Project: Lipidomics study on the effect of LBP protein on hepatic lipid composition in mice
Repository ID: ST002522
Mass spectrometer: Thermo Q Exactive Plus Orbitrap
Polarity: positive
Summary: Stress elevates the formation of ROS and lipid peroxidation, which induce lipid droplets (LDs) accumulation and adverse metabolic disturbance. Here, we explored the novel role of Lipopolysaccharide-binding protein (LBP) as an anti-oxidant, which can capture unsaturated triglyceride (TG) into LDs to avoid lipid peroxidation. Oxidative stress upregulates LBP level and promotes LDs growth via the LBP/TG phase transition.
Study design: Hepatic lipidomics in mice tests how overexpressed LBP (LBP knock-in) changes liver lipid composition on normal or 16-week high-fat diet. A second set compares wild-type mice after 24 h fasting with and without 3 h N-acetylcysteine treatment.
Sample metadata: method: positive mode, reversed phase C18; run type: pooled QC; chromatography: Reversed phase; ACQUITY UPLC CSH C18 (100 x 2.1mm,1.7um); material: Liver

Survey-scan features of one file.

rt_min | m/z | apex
12.50 | 1224.001 | 1.4e6
12.50 | 744.553 | 1.2e6
12.50 | 301.223 | 1.2e6
12.50 | 824.168 | 1.1e6
12.50 | 783.673 | 9.8e5
12.50 | 752.640 | 8.8e5
12.52 | 690.602 | 5.1e6
12.52 | 832.620 | 2.3e6
12.52 | 1432.199 | 1.1e6
12.52 | 802.096 | 1.1e6
12.54 | 626.571 | 5.1e6
12.54 | 631.527 | 2.3e6
12.54 | 808.619 | 1.8e6
12.54 | 880.676 | 1.7e6
12.54 | 891.650 | 9.0e5
12.54 | 301.231 | 8.2e5
12.56 | 673.516 | 1.2e6
12.56 | 908.674 | 1.1e6
12.56 | 831.695 | 8.5e5
12.59 | 652.587 | 9.9e6
12.59 | 782.568 | 9.9e6
12.59 | 776.652 | 7.7e6
12.59 | 657.542 | 4.8e6
12.59 | 716.618 | 4.4e6
12.59 | 672.593 | 2.6e6
12.59 | 622.613 | 2.0e6
12.59 | 780.551 | 1.4e6
12.59 | 832.582 | 1.3e6
12.59 | 655.567 | 1.2e6
12.59 | 789.617 | 1.2e6
12.59 | 721.573 | 1.2e6
12.59 | 809.584 | 1.1e6
12.59 | 740.642 | 1.0e6
12.59 | 1177.826 | 9.5e5
12.59 | 615.495 | 8.7e5
12.59 | 836.661 | 8.1e5
12.61 | 859.250 | 1.0e7
12.61 | 878.698 | 3.3e6
12.61 | 208.057 | 2.7e6
12.61 | 208.307 | 2.2e6
12.61 | 208.556 | 1.8e6
12.61 | 208.063 | 1.3e6
12.61 | 208.313 | 1.2e6
12.61 | 817.213 | 1.1e6
12.61 | 208.562 | 9.1e5
12.63 | 596.597 | 5.8e6
12.63 | 873.265 | 3.5e6
12.63 | 874.265 | 3.4e6
12.63 | 648.593 | 1.7e6
12.63 | 618.580 | 1.4e6
12.63 | 213.163 | 1.2e6
12.63 | 631.564 | 9.4e5
12.63 | 549.465 | 9.0e5
12.65 | 674.607 | 1.6e6
12.65 | 812.696 | 1.2e6
12.67 | 714.603 | 2.9e6
12.67 | 688.621 | 2.1e6
12.70 | 666.639 | 9.4e6
12.70 | 680.583 | 3.5e6
12.70 | 852.683 | 3.2e6
12.70 | 708.613 | 1.8e6
12.70 | 798.680 | 1.8e6
12.70 | 678.603 | 1.2e6
12.70 | 719.558 | 1.0e6
12.70 | 596.543 | 9.6e5
12.72 | 690.603 | 1.1e7
12.72 | 648.629 | 7.3e6
12.72 | 695.558 | 3.5e6
12.72 | 794.686 | 2.0e6
12.72 | 718.633 | 1.3e6
12.72 | 786.681 | 1.3e6
12.72 | 670.610 | 1.1e6
12.72 | 810.637 | 8.8e5
12.74 | 735.733 | 7.2e6
12.74 | 652.587 | 6.9e6
12.74 | 721.717 | 4.9e6
12.74 | 640.623 | 4.8e6
12.74 | 678.650 | 2.9e6
12.74 | 766.654 | 2.9e6
12.74 | 657.545 | 2.8e6
12.74 | 1290.199 | 2.5e6
12.74 | 918.693 | 2.5e6
12.74 | 679.675 | 2.1e6
12.74 | 672.568 | 1.8e6
12.74 | 707.702 | 1.6e6
12.74 | 692.665 | 1.5e6
12.74 | 760.643 | 1.2e6
12.74 | 771.609 | 1.2e6
12.74 | 759.639 | 9.3e5
12.76 | 706.598 | 2.0e6
12.76 | 734.628 | 1.4e6
12.76 | 834.636 | 1.4e6
12.76 | 669.543 | 1.4e6
12.78 | 744.590 | 1.2e6
12.81 | 590.586 | 1.5e7
12.81 | 630.579 | 9.5e6
12.81 | 692.582 | 4.8e6
12.81 | 267.210 | 4.8e6
12.81 | 720.612 | 3.2e6
12.81 | 709.717 | 2.8e6
